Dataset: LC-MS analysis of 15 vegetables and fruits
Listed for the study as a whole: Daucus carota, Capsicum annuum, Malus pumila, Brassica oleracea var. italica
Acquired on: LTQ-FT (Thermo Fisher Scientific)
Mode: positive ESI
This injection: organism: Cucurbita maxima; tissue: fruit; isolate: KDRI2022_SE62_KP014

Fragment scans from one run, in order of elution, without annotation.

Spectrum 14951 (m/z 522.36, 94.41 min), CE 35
strong (>30%): 183.97 505.39
medium (5-30%): 185.06 504.61

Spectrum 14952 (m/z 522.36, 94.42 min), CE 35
strong (>30%): 506.39
medium (5-30%): 184.08 185.00 186.05 505.77
weak (<5%): 488.27 504.28 507.36

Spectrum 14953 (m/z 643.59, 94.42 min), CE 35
strong (>30%): 335.38 625.46
medium (5-30%): 308.53 319.26 334.45 336.38 337.41 339.00 349.62 378.41 437.16 513.11 569.56 580.31 586.41 597.64 624.82 626.25

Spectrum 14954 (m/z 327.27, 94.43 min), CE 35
strong (>30%): 310.17
medium (5-30%): 250.21 282.20
weak (<5%): 96.98 97.99 129.01 129.94 142.98 143.94 156.06 170.04 213.09 214.12 227.22 228.09 249.24 292.24 296.94

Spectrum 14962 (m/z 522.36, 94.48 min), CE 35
strong (>30%): 183.95 504.38 505.36
medium (5-30%): 185.02

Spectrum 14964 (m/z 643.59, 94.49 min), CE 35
strong (>30%): 335.43 336.35 625.18
medium (5-30%): 442.09 487.11 513.34 569.31 576.23 579.22 583.47 585.34 607.29
weak (<5%): 193.88 211.04 423.24 511.53 545.62 597.40

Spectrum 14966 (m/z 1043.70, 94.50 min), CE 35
strong (>30%): 504.44 522.33
medium (5-30%): 536.35 625.28 984.40 1025.72
weak (<5%): 325.45 509.41 705.33 772.34 881.55

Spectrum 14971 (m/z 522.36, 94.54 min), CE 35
strong (>30%): 183.95 505.39
medium (5-30%): 185.05 504.52

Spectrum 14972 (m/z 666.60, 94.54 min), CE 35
strong (>30%): 407.57 624.28 635.27 648.26
medium (5-30%): 382.46 397.02 495.35 514.40 520.49 553.33 555.68 576.06 593.65 610.71 612.90 631.27 649.27 659.73

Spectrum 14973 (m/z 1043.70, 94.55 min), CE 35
strong (>30%): 504.42 522.31
medium (5-30%): 536.42 625.16
weak (<5%): 411.29 465.24 522.95 778.23 845.78 1024.64

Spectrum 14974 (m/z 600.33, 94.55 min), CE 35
strong (>30%): 261.98
medium (5-30%): 181.98 184.89 339.27 581.20 582.30
weak (<5%): 202.73 221.15 224.91 237.17 243.87 509.59 533.20 540.08 550.96 554.44 568.98 583.18

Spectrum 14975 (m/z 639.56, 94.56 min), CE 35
strong (>30%): 389.27 621.49
medium (5-30%): 186.93 242.98 252.45 331.29 371.11 387.07 406.77 576.31 580.19 590.29 597.39 604.89 607.79 611.64 622.59 639.39

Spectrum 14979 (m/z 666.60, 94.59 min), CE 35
strong (>30%): 415.46 553.32 578.59 598.20 609.97 630.80 635.11 648.77 661.06
medium (5-30%): 320.06 477.14 535.80 569.30 581.70 617.45 621.35 631.42 648.14

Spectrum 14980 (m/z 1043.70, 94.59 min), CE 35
strong (>30%): 504.39 522.35
medium (5-30%): 536.27 625.18
weak (<5%): 937.79 1025.40

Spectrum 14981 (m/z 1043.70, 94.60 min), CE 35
strong (>30%): 504.37 505.44 522.41 523.33
medium (5-30%): 536.36 537.44 625.39 626.41
weak (<5%): 339.31 562.19 579.40 671.43 941.96 945.61 1025.84

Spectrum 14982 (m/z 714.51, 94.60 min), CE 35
strong (>30%): 573.42
weak (<5%): 230.23 300.34 363.43 379.28 417.20 611.38 669.64 679.25 682.12 695.69 696.52 698.89

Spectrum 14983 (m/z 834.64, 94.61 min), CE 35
strong (>30%): 496.46
medium (5-30%): 419.41
weak (<5%): 339.34 346.06 386.14 437.33 467.14 478.31 683.83 688.44 740.87 745.23 753.63 761.55 791.33 816.04

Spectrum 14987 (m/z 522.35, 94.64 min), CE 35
strong (>30%): 184.05 504.37

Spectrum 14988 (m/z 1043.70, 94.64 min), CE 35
strong (>30%): 504.36 522.33 523.34
medium (5-30%): 505.45 536.42 537.54 625.28 626.29
weak (<5%): 383.26 523.99 686.82 791.52 872.77 911.48 970.26 984.65 998.64 1029.04

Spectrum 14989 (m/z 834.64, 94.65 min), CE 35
strong (>30%): 496.34
medium (5-30%): 339.50 419.47
weak (<5%): 403.39 418.87 436.91 467.43 478.54 497.48 563.56 663.79 679.09 760.50 816.73

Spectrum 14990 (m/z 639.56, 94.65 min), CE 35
strong (>30%): 369.26 389.35 406.79 621.46
medium (5-30%): 204.85 244.86 271.26 333.56 371.03 387.04 493.50 495.73 511.50 553.32 576.31 578.91 590.81 611.37

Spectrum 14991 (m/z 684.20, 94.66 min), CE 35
strong (>30%): 340.98 429.03
medium (5-30%): 325.08 355.17 358.86
weak (<5%): 251.03 265.13 267.12 281.11 444.87 488.98 566.15 610.96 625.31 653.23 665.58 666.44 667.38

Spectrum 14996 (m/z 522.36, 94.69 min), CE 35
strong (>30%): 184.01 504.37

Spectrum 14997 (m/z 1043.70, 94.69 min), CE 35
strong (>30%): 504.36 505.36 522.33 523.37
medium (5-30%): 536.34 537.43 625.30
weak (<5%): 445.29 626.42 798.55 814.61 820.70 914.69 984.68 1026.85 1027.55

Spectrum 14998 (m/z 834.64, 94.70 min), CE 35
strong (>30%): 496.40
medium (5-30%): 339.37 419.37
weak (<5%): 635.71 706.23 746.68 785.61 816.33

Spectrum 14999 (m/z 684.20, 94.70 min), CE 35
strong (>30%): 341.00 429.05
medium (5-30%): 267.12 281.04 355.16 358.58
weak (<5%): 207.21 221.07 251.00 284.95 325.11 444.93 594.57 635.03 665.48 666.14

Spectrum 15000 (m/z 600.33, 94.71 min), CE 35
strong (>30%): 262.10 582.28
medium (5-30%): 182.03 184.80
weak (<5%): 202.87 244.08 325.17 339.37 389.23 441.06 504.39 533.36 540.64 551.21 564.64 565.63 568.59 572.46

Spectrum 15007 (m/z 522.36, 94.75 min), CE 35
strong (>30%): 184.05 504.39

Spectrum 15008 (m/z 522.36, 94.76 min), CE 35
strong (>30%): 506.37
medium (5-30%): 183.96 185.01 186.04 505.50
weak (<5%): 504.42

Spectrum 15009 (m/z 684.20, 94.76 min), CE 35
strong (>30%): 341.02 428.93
medium (5-30%): 266.89 324.97 355.13
weak (<5%): 206.86 221.07 228.74 281.03 295.04 354.50 358.72 381.44 444.88 625.41 651.12 665.12 666.65

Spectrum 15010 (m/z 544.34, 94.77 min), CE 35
strong (>30%): 485.28
medium (5-30%): 526.32
weak (<5%): 296.43 307.11 325.01 334.02 371.57 422.09 435.80 451.90 470.68 480.07 494.28 495.29 503.09 512.38 525.26 527.45

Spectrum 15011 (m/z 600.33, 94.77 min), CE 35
strong (>30%): 261.98 582.29
medium (5-30%): 184.89 244.08
weak (<5%): 182.01 202.91 221.14 337.25 339.61 415.28 504.33 505.30 508.35 521.08 527.88 549.14 564.93 583.15

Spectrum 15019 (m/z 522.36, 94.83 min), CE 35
strong (>30%): 506.31
medium (5-30%): 183.96 185.02 186.03
weak (<5%): 493.35 504.44

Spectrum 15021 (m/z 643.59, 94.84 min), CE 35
strong (>30%): 335.32 336.47 583.40 625.33
medium (5-30%): 216.97 267.05 333.23 334.30 363.35 392.44 454.12 455.27 544.52 560.52 601.31 611.35 613.55 626.44

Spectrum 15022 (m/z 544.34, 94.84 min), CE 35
strong (>30%): 485.33
weak (<5%): 208.96 317.40 318.41 451.57 454.84 456.38 463.57 489.61 498.90 508.45 509.08 513.11 525.32 526.41 527.09

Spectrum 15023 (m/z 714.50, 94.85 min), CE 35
strong (>30%): 573.43
weak (<5%): 363.19 467.10 567.83 593.19 665.26 668.36 679.38 696.51 697.41 704.92

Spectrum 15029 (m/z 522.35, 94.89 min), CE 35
strong (>30%): 184.07 504.43 505.39
medium (5-30%): 185.02

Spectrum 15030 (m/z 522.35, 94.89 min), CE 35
strong (>30%): 506.39
medium (5-30%): 184.00 185.06 186.02 504.42 505.56
weak (<5%): 447.53

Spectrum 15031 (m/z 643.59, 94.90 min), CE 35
strong (>30%): 335.37 336.40 625.71
medium (5-30%): 295.36 325.40 334.34 380.20 432.26 504.81 509.53 570.29 576.35 580.30 583.49 600.87 607.49 608.30 643.48

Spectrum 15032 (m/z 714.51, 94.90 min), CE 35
strong (>30%): 573.50
medium (5-30%): 696.40
weak (<5%): 304.11 622.08 665.41 682.64 690.69 695.02 697.57 698.38

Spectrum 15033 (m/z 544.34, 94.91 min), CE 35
strong (>30%): 485.35
medium (5-30%): 477.33 526.22
weak (<5%): 192.85 203.09 224.85 275.36 335.31 348.99 462.90 495.32 499.91 502.98 509.32 527.11

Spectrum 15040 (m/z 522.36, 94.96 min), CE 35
strong (>30%): 183.98 505.40
medium (5-30%): 184.99 504.49

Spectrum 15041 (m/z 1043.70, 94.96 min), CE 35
strong (>30%): 504.40 522.31
medium (5-30%): 536.43 625.31
weak (<5%): 339.43 984.55

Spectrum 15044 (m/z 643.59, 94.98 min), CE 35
strong (>30%): 335.39 336.40 583.36 625.39
medium (5-30%): 277.96 308.26 337.39 354.34 383.37 449.51 455.32 512.99 560.26 561.47 565.18 584.40 600.93 607.21

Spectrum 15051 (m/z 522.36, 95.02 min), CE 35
strong (>30%): 183.97 504.38 505.37
medium (5-30%): 185.00

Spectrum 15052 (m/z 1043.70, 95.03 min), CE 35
strong (>30%): 504.47 522.36
medium (5-30%): 536.35 625.30
weak (<5%): 445.43 984.68 1025.32

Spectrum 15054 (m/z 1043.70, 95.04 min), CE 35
strong (>30%): 504.37 522.33 523.33
medium (5-30%): 505.54 536.49 537.49 625.30
weak (<5%): 339.50 626.34 673.52 706.12 762.68 984.72 985.68

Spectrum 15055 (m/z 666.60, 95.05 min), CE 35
strong (>30%): 491.58 578.50 582.00 610.04 620.36 648.04
medium (5-30%): 345.31 389.13 456.65 490.23 494.39 536.36 553.35 592.65 594.22 606.73 608.76 629.16

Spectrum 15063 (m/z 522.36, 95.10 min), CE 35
strong (>30%): 184.08 504.37

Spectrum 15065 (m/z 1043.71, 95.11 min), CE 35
strong (>30%): 504.40 522.31
medium (5-30%): 536.40 625.25
weak (<5%): 984.50

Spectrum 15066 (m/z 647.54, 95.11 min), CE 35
strong (>30%): 369.36 573.58 591.48 629.38
medium (5-30%): 243.16 261.18 281.23 311.18 317.24 321.21 351.40 395.16 407.12 588.20 611.51 647.54
weak (<5%): 299.26 455.04

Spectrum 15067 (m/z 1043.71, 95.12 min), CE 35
strong (>30%): 504.33 522.38 523.43
medium (5-30%): 505.40 536.41 625.30 626.30
weak (<5%): 537.33 1026.11

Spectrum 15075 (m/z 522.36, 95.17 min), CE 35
strong (>30%): 183.96 504.36

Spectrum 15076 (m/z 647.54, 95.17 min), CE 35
strong (>30%): 261.19 321.23 369.44 573.55 591.24 629.43
medium (5-30%): 226.95 243.01 291.09 313.29 317.25 323.28 351.07 367.38 368.66 395.16 465.51 611.39

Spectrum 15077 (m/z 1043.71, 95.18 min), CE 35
strong (>30%): 522.36 523.39
medium (5-30%): 504.43 505.48 536.38 625.30 626.29
weak (<5%): 445.45 537.51 985.78 1043.73

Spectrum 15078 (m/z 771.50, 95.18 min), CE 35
strong (>30%): 609.48
medium (5-30%): 591.45
weak (<5%): 439.29 483.18 517.40 535.54 553.52 555.52 589.30 607.54 610.88 621.40 651.39 699.50 717.57 735.54 753.00 753.60

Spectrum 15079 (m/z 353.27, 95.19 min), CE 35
strong (>30%): 244.14 262.21 313.14 330.99 336.25
medium (5-30%): 243.14 261.16 280.35 318.23
weak (<5%): 144.93 162.08 163.03 164.20 174.08 264.17 267.05 279.49 295.24

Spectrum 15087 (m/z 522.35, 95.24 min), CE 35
strong (>30%): 184.00 504.38

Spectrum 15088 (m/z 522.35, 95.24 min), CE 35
strong (>30%): 506.40
medium (5-30%): 184.03 185.02 186.03 504.43 505.52
weak (<5%): 507.46

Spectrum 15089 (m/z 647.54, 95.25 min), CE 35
strong (>30%): 261.20 369.27 573.51
medium (5-30%): 243.23 281.33 311.12 317.33 321.31 351.23 555.40 571.54 591.23 611.47 629.48
weak (<5%): 316.46 367.04 589.36 613.47
